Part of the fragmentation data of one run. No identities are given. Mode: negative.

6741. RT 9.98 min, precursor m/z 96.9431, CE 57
[79.9574 : 100; 78.9590 : 81]

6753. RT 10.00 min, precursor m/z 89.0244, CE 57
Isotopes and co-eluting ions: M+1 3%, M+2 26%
[89.0245 : 100; 52.5688 : 5]

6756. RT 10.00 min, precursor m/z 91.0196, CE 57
[76.5139 : 100; 62.1876 : 87]

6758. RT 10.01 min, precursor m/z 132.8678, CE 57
[132.8678 : 100; 115.0035 : 17; 71.0137 : 9; 129.0744 : 3]

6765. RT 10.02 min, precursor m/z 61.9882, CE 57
[61.9883 : 100]

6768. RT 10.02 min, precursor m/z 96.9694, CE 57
[78.9590 : 100; 79.9574 : 24]

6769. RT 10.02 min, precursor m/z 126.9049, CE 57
[126.9050 : 100; 104.9289 : 1; 54.9365 : 1]

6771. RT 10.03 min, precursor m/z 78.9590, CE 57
[78.9591 : 100]

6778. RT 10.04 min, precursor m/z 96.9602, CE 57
[78.9591 : 100; 96.9601 : 90; 79.9574 : 17]

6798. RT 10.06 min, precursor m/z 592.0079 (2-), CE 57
[565.0507 : 100; 618.9659 : 73; 323.0287 : 73; 230.8548 : 58; 96.9696 : 50; 241.0124 : 34; 456.9103 : 32; 413.9099 : 32; 158.9251 : 30; 214.8601 : 25; 185.1061 : 21; 474.9246 : 21; 237.5435 : 20; 135.2533 : 20; 248.8681 : 20; 226.6330 : 18]

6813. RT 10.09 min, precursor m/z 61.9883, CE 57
[61.9883 : 100]

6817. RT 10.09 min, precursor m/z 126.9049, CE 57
[126.9049 : 100; 74.1047 : 1; 84.0034 : 1; 121.9930 : 1]

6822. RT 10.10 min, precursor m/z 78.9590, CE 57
[78.9591 : 100]

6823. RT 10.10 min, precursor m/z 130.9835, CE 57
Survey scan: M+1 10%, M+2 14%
[81.3198 : 100; 71.6092 : 98; 62.6551 : 97; 102.9884 : 97; 75.8121 : 94; 54.4767 : 94; 58.2486 : 91; 94.4442 : 91; 96.6769 : 88; 59.3628 : 84; 62.1549 : 83]

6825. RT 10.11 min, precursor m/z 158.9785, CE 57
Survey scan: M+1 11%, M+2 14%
[130.9836 : 100; 102.9887 : 71; 158.9785 : 5]

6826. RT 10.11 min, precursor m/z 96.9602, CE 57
[78.9591 : 100; 96.9602 : 15]

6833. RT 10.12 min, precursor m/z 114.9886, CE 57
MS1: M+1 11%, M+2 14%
[102.9887 : 100; 53.8555 : 8; 66.7239 : 8; 81.7008 : 7; 87.0440 : 7]

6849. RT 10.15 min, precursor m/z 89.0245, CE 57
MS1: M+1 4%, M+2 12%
[89.0244 : 100; 53.3827 : 6]

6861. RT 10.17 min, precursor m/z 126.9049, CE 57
[126.9049 : 100; 90.9035 : 1; 85.8753 : 1]

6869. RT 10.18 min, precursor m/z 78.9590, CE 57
[78.9591 : 100]

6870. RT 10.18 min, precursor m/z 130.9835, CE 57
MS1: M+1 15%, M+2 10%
[102.9887 : 100; 68.2541 : 56; 75.8590 : 52; 66.0749 : 51; 87.5047 : 50; 124.7442 : 49; 68.9240 : 44; 75.2744 : 44]

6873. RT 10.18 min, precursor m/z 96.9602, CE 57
[78.9591 : 100; 96.9603 : 6]

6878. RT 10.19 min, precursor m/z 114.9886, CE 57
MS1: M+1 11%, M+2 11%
[102.9888 : 100; 60.7284 : 10; 84.6361 : 8; 75.0946 : 8; 103.4071 : 8]

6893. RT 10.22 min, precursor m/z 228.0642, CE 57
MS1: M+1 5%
[78.9591 : 100; 168.0431 : 72; 156.0122 : 38]

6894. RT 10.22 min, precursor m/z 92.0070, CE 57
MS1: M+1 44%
[55.2126 : 100; 89.2946 : 95]

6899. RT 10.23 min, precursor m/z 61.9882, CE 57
[61.9883 : 100]

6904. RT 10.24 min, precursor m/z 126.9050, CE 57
[126.9050 : 100; 102.9648 : 1; 91.9501 : 1]

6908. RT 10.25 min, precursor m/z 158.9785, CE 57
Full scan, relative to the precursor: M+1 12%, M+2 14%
[130.9836 : 100; 102.9887 : 68; 158.9785 : 4]

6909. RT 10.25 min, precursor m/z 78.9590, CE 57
[78.9591 : 100; 59.6673 : 1]

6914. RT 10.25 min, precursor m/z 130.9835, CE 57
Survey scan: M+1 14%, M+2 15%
[102.9886 : 100; 73.9247 : 48; 75.7322 : 47; 67.5130 : 47; 63.2456 : 44]

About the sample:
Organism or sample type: Homo sapiens
Instrument: Thermo Q Exactive HF hybrid Orbitrap
Time: 4 days
Strain: A549
Treatment: mock infection (DMEM only)
Material: A549 cells
Sample: genotype: Human
Study: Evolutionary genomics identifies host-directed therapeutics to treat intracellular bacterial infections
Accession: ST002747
